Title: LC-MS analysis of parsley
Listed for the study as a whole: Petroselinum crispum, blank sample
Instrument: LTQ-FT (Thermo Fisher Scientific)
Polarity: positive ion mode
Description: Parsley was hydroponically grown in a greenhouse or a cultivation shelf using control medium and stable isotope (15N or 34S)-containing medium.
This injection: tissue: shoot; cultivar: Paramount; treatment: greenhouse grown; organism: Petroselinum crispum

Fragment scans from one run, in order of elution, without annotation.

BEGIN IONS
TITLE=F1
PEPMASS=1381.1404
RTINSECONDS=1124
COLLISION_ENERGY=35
1085.8396 100
END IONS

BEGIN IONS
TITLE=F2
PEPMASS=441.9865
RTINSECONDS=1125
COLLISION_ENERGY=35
425.1767 13
424.2997 100
423.1776 28
420.3092 22
404.9792 12
401.0533 30
398.0301 13
395.7710 25
395.0532 14
378.0490 11
368.0098 11
351.2216 7
315.0575 7
312.9326 53
294.1684 21
279.9340 14
275.9606 7
191.0753 8
182.1547 22
END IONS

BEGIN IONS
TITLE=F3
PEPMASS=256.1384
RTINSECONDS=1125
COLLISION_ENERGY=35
239.1373 19
238.1504 33
228.1132 14
221.0744 5
220.0804 4
215.0732 4
212.0511 22
210.1243 21
203.9933 2
198.1307 2
195.9982 11
191.1818 6
177.1203 2
165.9380 2
154.9922 9
142.0111 3
129.9338 14
126.9861 3
123.9602 100
114.0518 2
99.0721 3
END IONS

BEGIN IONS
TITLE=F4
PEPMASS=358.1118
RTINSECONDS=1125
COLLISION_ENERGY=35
341.0163 49
340.0398 53
334.9530 9
330.1440 6
328.1320 22
327.1144 5
326.3345 13
323.1528 5
322.2637 8
316.2691 14
310.0882 10
302.1376 6
299.2791 5
293.0589 18
286.2145 10
270.2590 21
244.1988 7
228.8840 10
219.1985 10
199.0320 19
196.0921 100
182.0375 34
END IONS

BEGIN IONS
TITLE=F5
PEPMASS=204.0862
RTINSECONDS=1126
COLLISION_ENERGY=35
187.0534 33
186.0153 90
181.0418 5
176.0945 5
167.9722 100
162.9697 23
162.0609 14
158.0813 9
156.0638 36
149.9966 9
145.0106 88
144.0185 35
138.0120 25
127.0508 13
125.9871 62
117.0261 4
113.9730 63
108.9960 6
96.0182 20
84.9951 29
83.9853 10
83.0027 5
END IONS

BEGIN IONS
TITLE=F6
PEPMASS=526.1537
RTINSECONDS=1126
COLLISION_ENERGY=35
498.1573 3
482.5457 3
467.3726 6
428.1248 15
396.9184 33
395.8672 3
392.1726 7
374.1968 8
365.0922 6
363.9850 18
350.1841 10
349.1917 14
344.7741 5
334.2820 4
321.9333 5
294.1196 7
288.8988 4
184.0047 8
183.1236 26
182.1320 100
166.0104 6
164.9609 11
END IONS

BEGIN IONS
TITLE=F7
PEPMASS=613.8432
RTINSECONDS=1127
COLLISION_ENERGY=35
596.0675 22
595.2519 33
541.3850 44
524.2744 24
483.9351 20
480.9669 44
432.4041 48
426.1700 18
422.0669 100
359.1253 38
356.1625 86
355.1699 37
343.1314 24
265.1287 31
END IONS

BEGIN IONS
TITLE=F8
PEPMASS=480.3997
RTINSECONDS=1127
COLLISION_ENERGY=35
462.4411 3
435.7326 4
399.8629 6
399.0211 3
395.9633 2
368.8686 4
351.0110 25
350.0328 4
349.1635 2
346.0652 3
318.1490 3
316.8544 3
303.0517 2
301.0072 3
291.1256 10
182.0307 100
164.9276 24
147.1652 4
END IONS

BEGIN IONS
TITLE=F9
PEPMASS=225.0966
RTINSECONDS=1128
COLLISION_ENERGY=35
215.1582 3
211.0269 4
210.0018 2
209.0734 51
208.1221 20
207.0129 100
196.9986 13
189.1726 9
183.9571 14
183.0319 5
179.1430 12
168.9641 2
164.9445 11
149.1268 2
147.0152 8
141.1624 4
126.8644 2
118.9540 3
110.9782 4
108.9385 3
104.9694 14
100.0450 4
END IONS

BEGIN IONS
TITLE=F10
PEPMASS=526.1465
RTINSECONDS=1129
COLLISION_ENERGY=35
507.9140 20
466.9711 8
446.1093 5
428.0068 45
422.1368 6
397.2064 88
395.9738 8
391.6807 8
362.0092 7
355.3173 24
350.1842 27
349.0950 22
344.8615 5
336.8093 38
329.9213 21
304.0359 4
290.0576 16
269.0263 6
184.0432 38
182.9436 26
182.0380 100
164.9279 10
END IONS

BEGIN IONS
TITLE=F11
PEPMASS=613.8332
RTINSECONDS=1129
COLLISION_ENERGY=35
578.1257 54
538.1308 75
534.9648 54
520.0693 36
484.4259 100
452.0768 27
437.8943 36
433.1844 54
432.0554 65
356.1384 65
354.9231 24
267.2770 48
END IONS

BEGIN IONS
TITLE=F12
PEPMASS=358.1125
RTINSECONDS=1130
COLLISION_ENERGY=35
340.6859 73
339.7096 100
326.9323 5
323.2196 20
312.2302 19
298.7014 22
293.7251 10
271.0834 9
256.1724 29
255.1126 29
239.1463 12
196.1797 66
177.9930 13
END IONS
